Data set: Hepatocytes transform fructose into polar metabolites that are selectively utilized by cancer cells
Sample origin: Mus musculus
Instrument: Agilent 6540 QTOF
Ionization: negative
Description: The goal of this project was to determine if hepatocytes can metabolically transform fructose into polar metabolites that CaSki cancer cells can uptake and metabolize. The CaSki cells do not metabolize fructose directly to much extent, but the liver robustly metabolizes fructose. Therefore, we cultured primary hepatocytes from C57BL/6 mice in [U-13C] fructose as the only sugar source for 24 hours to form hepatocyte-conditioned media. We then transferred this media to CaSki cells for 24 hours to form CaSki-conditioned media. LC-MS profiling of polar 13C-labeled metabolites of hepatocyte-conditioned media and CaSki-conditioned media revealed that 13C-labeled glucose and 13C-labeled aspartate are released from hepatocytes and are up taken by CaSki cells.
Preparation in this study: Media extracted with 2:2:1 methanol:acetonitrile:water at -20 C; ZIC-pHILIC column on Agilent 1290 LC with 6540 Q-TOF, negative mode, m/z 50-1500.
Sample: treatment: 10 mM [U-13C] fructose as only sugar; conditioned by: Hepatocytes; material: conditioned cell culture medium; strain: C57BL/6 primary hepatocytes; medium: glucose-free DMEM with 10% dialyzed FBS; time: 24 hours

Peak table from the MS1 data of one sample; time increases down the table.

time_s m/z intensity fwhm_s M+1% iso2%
845 388.972 1.4e3 18 - -
845 105.939 1.2e3 23 - -
845 528.894 7.4e2 26 - -
845 518.272 5.8e2 23 - -
846 282.990 7.2e2 35 - -
846 210.994 6.8e2 10 - -
847 194.930 1.3e3 9 - -
847 241.002 9.4e2 14 - -
847 374.885 8.1e2 18 - -
847 180.993 6.9e2 10 - -
848 194.989 1.3e3 4 - -
848 438.969 1.2e3 30 - -
848 123.904 1.2e3 54 - -
849 564.931 7.8e2 11 - -
850 160.946 6.3e2 10 - -
851 194.926 8.0e2 6 - -
851 98.965 6.1e2 11 - -
854 193.023 1.6e3 23 - -
854 280.992 1.2e3 58 - -
854 238.928 7.4e2 7 - -
855 149.010 1.2e3 47 - -
855 226.992 1.0e3 36 - -
855 95.982 9.4e2 108 - -
856 330.913 7.6e2 18 - -
856 235.010 6.6e2 12 - -
857 144.979 1.4e3 14 - -
857 111.009 1.2e3 27 - -
857 173.007 8.5e2 26 - -
857 294.185 6.3e2 19 - -
857 98.969 5.9e2 8 - -
857 348.872 5.9e2 26 - -
858 328.908 1.1e3 23 - -
858 230.990 1.1e3 27 - -
858 194.993 1.0e3 9 - -
858 147.032 7.2e2 17 - -
858 194.870 6.8e2 10 - -
858 168.990 6.7e2 12 - -
859 234.928 1.4e3 8 - -
859 444.977 1.1e3 89 - -
859 182.995 6.4e2 9 - -
859 179.011 6.0e2 9 - -
860 346.866 8.6e2 28 - -
860 118.999 7.6e2 33 - -
860 768.901 6.2e2 10 - -
861 226.990 1.1e3 20 - -
861 200.959 1.0e3 29 - -
861 282.989 8.2e2 6 - -
861 128.037 6.4e2 89 - -
861 342.814 5.7e2 10 - -
862 255.236 1.6e3 20 - -
862 252.939 1.0e3 22 - -
862 178.010 7.1e2 36 - -
862 208.022 7.0e2 40 - -
863 338.976 1.6e3 84 - -
863 294.180 7.0e2 11 - -
864 117.955 5.8e2 34 - -
864 125.901 9.1e2 17 - -
866 372.903 1.2e3 27 - -
866 173.011 1.0e3 10 - -
866 352.323 7.5e2 9 - -
866 338.982 1.4e3 10 - -
866 182.998 7.1e2 9 - -
866 210.983 6.3e2 8 - -
867 196.940 1.8e3 24 - -
867 144.979 1.5e3 33 - -
867 105.937 1.3e3 62 - -
867 253.001 7.0e2 8 - -
867 341.315 6.8e2 17 - -
867 550.842 6.7e2 8 - -
867 107.939 6.2e2 4 - -
869 170.996 8.9e2 23 - -
869 358.912 6.2e2 20 - -
869 112.983 5.8e2 4 - -
870 346.874 9.1e2 21 - -
870 288.903 9.0e2 28 - -
870 348.869 8.2e2 17 - -
871 196.975 1.0e3 12 - -
871 111.012 7.9e2 9 - -
871 199.961 6.5e2 8 - -
871 488.969 6.2e2 14 - -
872 225.009 1.4e3 21 - -
872 140.982 1.3e3 20 - -
872 514.939 8.2e2 21 - -
872 239.983 8.1e2 19 - -
872 527.895 6.5e2 26 - -
872 166.986 5.8e2 10 - -
873 193.025 1.3e3 10 - -
873 280.989 1.0e3 10 - -
873 579.805 6.8e2 18 - -
873 104.000 6.4e2 52 - -
873 514.947 5.7e2 10 - -
874 241.998 6.8e2 14 - -
875 274.892 2.1e3 9 - -
875 564.936 1.1e3 33 - -
875 200.955 9.9e2 16 - -
875 550.847 7.7e2 12 - -
877 388.972 1.4e3 61 - -
877 288.908 6.7e2 18 - -
877 612.768 6.2e2 27 - -
878 726.803 1.2e3 48 - -
